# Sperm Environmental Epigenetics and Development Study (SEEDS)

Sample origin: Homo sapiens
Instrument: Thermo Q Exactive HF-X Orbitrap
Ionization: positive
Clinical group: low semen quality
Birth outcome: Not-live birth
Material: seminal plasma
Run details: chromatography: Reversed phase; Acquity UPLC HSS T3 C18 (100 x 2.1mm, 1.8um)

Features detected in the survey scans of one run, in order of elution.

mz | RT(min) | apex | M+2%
434.484 | 4.09 | 4.7e6 | -
479.500 | 4.09 | 4.5e6 | -
434.735 | 4.09 | 4.2e6 | -
602.607 | 4.09 | 4.0e6 | -
213.098 | 4.09 | 3.6e6 | -
479.751 | 4.09 | 3.6e6 | -
486.477 | 4.09 | 1.8e6 | -
224.113 | 4.09 | 8.8e5 | -
235.080 | 4.11 | 4.4e6 | -
442.883 | 4.11 | 3.7e6 | -
185.042 | 4.11 | 1.5e6 | -
431.484 | 4.14 | 6.3e6 | -
431.735 | 4.14 | 5.7e6 | -
332.414 | 4.14 | 4.1e6 | -
332.665 | 4.14 | 3.1e6 | -
450.909 | 4.16 | 3.9e6 | -
522.586 | 4.16 | 2.0e6 | -
136.076 | 4.18 | 6.3e6 | -
301.116 | 4.18 | 3.7e6 | -
202.655 | 4.18 | 2.8e6 | -
456.234 | 4.18 | 1.6e6 | -
460.182 | 4.18 | 1.3e6 | -
153.052 | 4.18 | 7.5e5 | -
116.986 | 4.21 | 2.5e7 | -
149.012 | 4.21 | 1.6e7 | -
318.702 | 4.21 | 1.5e7 | -
269.222 | 4.21 | 1.2e7 | -
621.914 | 4.21 | 3.6e6 | -
139.073 | 4.21 | 3.3e6 | -
622.115 | 4.21 | 2.6e6 | -
448.470 | 4.21 | 2.5e6 | -
448.721 | 4.21 | 2.3e6 | -
622.315 | 4.21 | 1.9e6 | -
621.714 | 4.21 | 1.8e6 | -
133.035 | 4.21 | 1.7e6 | -
518.430 | 4.21 | 1.7e6 | -
518.597 | 4.21 | 1.2e6 | -
274.165 | 4.21 | 7.2e5 | -
90.977 | 4.21 | 6.9e5 | -
472.246 | 4.23 | 5.5e6 | -
140.068 | 4.23 | 3.0e6 | -
539.752 | 4.23 | 1.2e6 | -
517.746 | 4.26 | 5.8e6 | -
491.915 | 4.26 | 1.8e6 | -
361.682 | 4.26 | 1.6e6 | -
378.704 | 4.26 | 1.2e6 | -
285.642 | 4.26 | 7.5e5 | -
443.885 | 4.28 | 7.8e6 | -
503.906 | 4.28 | 5.1e6 | -
439.885 | 4.28 | 4.7e6 | -
476.588 | 4.28 | 3.3e6 | -
117.091 | 4.28 | 1.7e6 | -
520.994 | 4.30 | 8.1e6 | -
609.807 | 4.33 | 2.0e7 | -
229.113 | 4.33 | 1.6e7 | -
481.544 | 4.33 | 1.2e7 | -
361.410 | 4.33 | 9.9e6 | -
117.222 | 4.33 | 8.5e6 | -
486.868 | 4.33 | 7.7e6 | -
361.661 | 4.33 | 7.4e6 | -
477.242 | 4.33 | 5.8e6 | -
665.311 | 4.33 | 3.7e6 | -
194.118 | 4.33 | 3.6e6 | -
713.831 | 4.33 | 3.3e6 | -
434.484 | 4.33 | 2.9e6 | -
217.105 | 4.33 | 2.8e6 | -
457.219 | 4.33 | 2.4e6 | -
449.238 | 4.33 | 9.6e5 | -
448.988 | 4.33 | 8.3e5 | -
388.219 | 4.35 | 2.2e7 | -
482.249 | 4.35 | 7.5e6 | -
783.866 | 4.35 | 6.8e6 | -
517.244 | 4.35 | 6.7e6 | -
476.223 | 4.35 | 6.2e6 | -
328.139 | 4.35 | 5.5e6 | -
486.533 | 4.35 | 5.3e6 | -
482.750 | 4.35 | 1.1e6 | -
391.547 | 4.37 | 1.4e7 | -
400.500 | 4.37 | 1.1e7 | -
694.855 | 4.37 | 9.1e6 | -
481.998 | 4.37 | 6.2e6 | -
592.264 | 4.37 | 5.3e6 | -
662.299 | 4.37 | 4.7e6 | -
642.329 | 4.37 | 3.7e6 | -
586.817 | 4.37 | 3.0e6 | -
350.178 | 4.37 | 3.0e6 | -
367.150 | 4.37 | 2.3e6 | -
310.128 | 4.37 | 2.0e6 | -
84.381 | 4.37 | 2.0e6 | -
84.382 | 4.37 | 1.8e6 | -
385.543 | 4.37 | 1.7e6 | -
616.306 | 4.39 | 9.3e6 | -
479.919 | 4.39 | 6.8e6 | -
111.044 | 4.39 | 8.2e5 | -
537.994 | 4.42 | 4.1e6 | -
99.042 | 4.42 | 6.6e5 | -
530.241 | 4.44 | 6.5e6 | -
565.264 | 4.44 | 5.4e6 | -
565.013 | 4.44 | 4.5e6 | -
590.015 | 4.44 | 3.2e6 | -
